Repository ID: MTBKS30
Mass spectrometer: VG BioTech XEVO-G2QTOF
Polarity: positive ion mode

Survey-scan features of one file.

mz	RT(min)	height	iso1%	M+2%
967.392	6.39	1.7e2	-	-
593.204	6.39	1.3e2	-	-
544.290	6.39	1.2e2	-	-
516.260	6.40	1.3e2	-	-
111.520	6.40	2.6e2	-	-
139.989	6.40	2.0e2	-	-
544.300	6.40	1.7e2	-	-
149.928	6.40	1.6e2	-	-
742.382	6.40	1.3e2	-	-
1112.321	6.40	1.2e2	-	-
528.293	6.40	3.5e2	51	-
199.172	6.41	1.3e2	-	-
1105.603	6.41	3.5e2	-	-
565.218	6.41	2.4e2	-	-
516.247	6.41	2.1e2	-	-
223.986	6.41	1.4e2	-	-
199.987	6.41	1.3e2	-	-
1290.554	6.41	1.3e2	-	-
521.182	6.42	3.2e2	-	-
1256.179	6.42	1.3e2	-	-
130.052	6.42	1.3e2	-	-
509.180	6.42	1.2e2	-	-
154.990	6.42	2.2e2	-	-
500.265	6.42	1.7e2	-	-
466.225	6.42	2.6e2	-	-
1107.871	6.42	1.9e2	-	-
566.217	6.42	1.8e2	-	-
1112.445	6.42	1.2e2	-	-
197.157	6.42	1.2e2	-	-
1105.886	6.43	2.7e2	-	-
967.521	6.43	1.8e2	-	-
500.248	6.43	1.5e2	-	-
1110.020	6.43	1.3e2	-	-
223.168	6.43	1.9e2	-	-
209.150	6.43	1.1e2	-	-
295.223	6.43	2.6e2	-	-
1106.190	6.43	1.6e2	-	-
141.958	6.43	1.6e2	-	-
141.980	6.43	1.4e2	-	-
111.521	6.44	2.9e2	-	-
156.991	6.44	1.7e2	-	-
1082.896	6.44	1.5e2	-	-
675.242	6.44	1.3e2	-	-
1108.010	6.44	1.2e2	-	-
580.322	6.45	1.2e2	-	-
171.138	6.45	2.2e2	-	-
113.017	6.45	1.4e2	-	-
1105.446	6.45	1.8e2	-	-
182.984	6.45	1.3e2	-	-
565.215	6.46	1.7e2	-	-
1112.315	6.46	1.6e2	-	-
1105.908	6.46	2.7e2	-	-
535.231	6.46	3.1e2	-	-
530.188	6.46	2.0e2	-	-
1108.462	6.46	1.2e2	-	-
691.377	6.46	1.2e2	-	-
1105.588	6.47	2.8e2	-	-
169.976	6.47	2.8e2	-	-
224.166	6.47	2.3e2	-	-
1106.458	6.47	1.5e2	-	-
1082.763	6.47	1.2e2	-	-
156.994	6.47	1.4e2	-	-
553.246	6.47	3.4e2	-	-
443.316	6.47	2.8e2	-	-
1105.883	6.47	2.6e2	-	-
160.098	6.47	1.4e2	-	-
186.978	6.47	1.2e2	-	-
1108.747	6.47	1.1e2	-	-
1106.030	6.48	2.7e2	-	-
691.365	6.48	2.1e2	-	-
1108.610	6.48	1.3e2	-	-
1106.203	6.48	1.2e2	-	-
1106.174	6.48	2.0e2	-	-
1290.360	6.48	1.8e2	-	-
425.314	6.48	1.8e2	-	-
425.299	6.48	1.5e2	-	-
1083.160	6.48	1.4e2	-	-
969.395	6.48	1.3e2	-	-
147.926	6.48	1.2e2	-	-
530.198	6.49	2.5e2	-	-
535.240	6.49	2.3e2	-	-
1105.999	6.49	1.3e2	-	-
1076.889	6.49	1.2e2	-	-
139.986	6.51	2.6e2	-	-
1105.869	6.51	1.7e2	-	-
969.647	6.51	1.6e2	-	-
1105.762	6.52	2.9e2	-	-
148.060	6.52	2.0e2	-	-
224.158	6.52	1.9e2	-	-
171.145	6.52	1.8e2	-	-
171.991	6.52	1.3e2	-	-
967.659	6.52	1.1e2	-	-
1289.863	6.53	1.6e2	-	-
139.112	6.53	1.5e2	-	-
135.116	6.53	1.2e2	-	-
1105.599	6.53	2.4e2	-	-
969.771	6.53	1.8e2	-	-
1290.029	6.53	1.3e2	-	-
1083.183	6.53	1.3e2	-	-
182.987	6.53	1.7e2	-	-
158.001	6.54	2.0e2	-	-
1108.449	6.54	1.8e2	-	-
167.143	6.54	1.4e2	-	-
195.996	6.54	1.3e2	-	-
1297.704	6.54	1.2e2	-	-
1108.034	6.54	1.1e2	-	-
310.195	6.54	1.7e2	-	-
1112.605	6.54	1.5e2	-	-
199.170	6.54	1.4e2	-	-
185.154	6.54	1.4e2	-	-
1105.475	6.54	1.2e2	-	-
565.212	6.54	2.2e2	-	-
253.178	6.54	1.3e2	-	-
184.984	6.55	3.5e2	-	-
186.955	6.55	2.6e2	-	-
197.154	6.55	1.5e2	-	-
130.048	6.55	1.4e2	-	-
1106.441	6.55	2.0e2	-	-
113.015	6.55	1.8e2	-	-
1112.458	6.56	1.6e2	-	-
1106.189	6.56	1.4e2	-	-
1112.732	6.56	1.3e2	-	-
1105.583	6.56	2.6e2	-	-
295.224	6.56	2.3e2	-	-
1105.876	6.56	1.9e2	-	-
147.932	6.56	1.7e2	-	-
89.506	6.56	1.5e2	-	-
1289.859	6.56	1.4e2	-	-
1082.598	6.56	1.4e2	-	-
188.959	6.56	1.2e2	-	-
1105.909	6.57	1.8e2	-	-
1106.154	6.57	1.2e2	-	-
142.122	6.57	1.3e2	-	-
1106.299	6.57	1.3e2	-	-
154.990	6.58	2.1e2	-	-
1108.021	6.58	1.2e2	-	-
139.989	6.59	1.7e2	-	-
253.178	6.59	1.6e2	-	-
167.141	6.59	1.2e2	-	-
156.988	6.59	1.7e2	-	-
550.150	6.59	1.4e2	-	-
556.248	6.60	2.2e2	-	-
149.929	6.60	1.8e2	-	-
544.210	6.60	1.6e2	-	-
295.583	6.60	1.2e2	-	-
153.128	6.61	2.0e2	-	-
324.083	6.61	1.7e2	-	-
334.083	6.63	2.3e2	-	-
556.255	6.63	2.3e2	-	-
326.087	6.63	2.1e2	-	-
551.163	6.63	1.8e2	-	-
303.588	6.63	1.7e2	-	-
544.233	6.63	1.7e2	-	-
324.100	6.63	1.4e2	-	-
304.574	6.63	2.4e2	-	-
163.037	6.64	2.1e2	-	-
325.587	6.64	2.0e2	-	-
316.103	6.64	1.2e2	-	-
91.505	6.64	1.1e2	-	-
186.984	6.64	1.1e2	-	-
199.166	6.67	1.4e2	-	-
171.988	6.67	1.3e2	-	-
535.237	6.68	2.7e2	-	-
130.049	6.68	1.4e2	-	-
1105.887	6.68	2.3e2	-	-
156.992	6.68	1.5e2	-	-
1108.475	6.68	1.5e2	-	-
295.222	6.68	1.3e2	-	-
1105.600	6.68	3.2e2	-	-
91.501	6.68	1.5e2	-	-
355.105	6.68	1.1e2	-	-
183.135	6.69	1.9e2	-	-
293.211	6.69	1.8e2	-	-
186.952	6.69	2.1e2	-	-
149.929	6.69	1.4e2	-	-
112.518	6.69	1.3e2	-	-
1112.597	6.70	2.6e2	-	-
186.979	6.70	1.5e2	-	-
142.120	6.70	1.4e2	-	-
1105.758	6.70	1.2e2	-	-
90.504	6.70	2.5e2	-	-
171.148	6.70	1.4e2	-	-
1112.749	6.70	1.3e2	-	-
169.976	6.71	2.9e2	-	-
295.226	6.71	2.4e2	-	-
102.033	6.71	1.6e2	-	-
188.956	6.72	2.2e2	-	-
495.213	6.72	1.3e2	-	-
171.994	6.72	1.5e2	-	-
91.504	6.72	1.5e2	-	-
182.985	6.72	1.4e2	-	-
110.017	6.72	2.6e2	-	-
184.988	6.73	2.9e2	-	-
139.988	6.73	2.8e2	-	-
1108.178	6.73	1.6e2	-	-
182.960	6.73	1.4e2	-	-
128.949	6.73	1.9e2	-	-
171.136	6.73	1.5e2	-	-
141.980	6.74	1.5e2	-	-
163.039	6.74	1.8e2	-	-
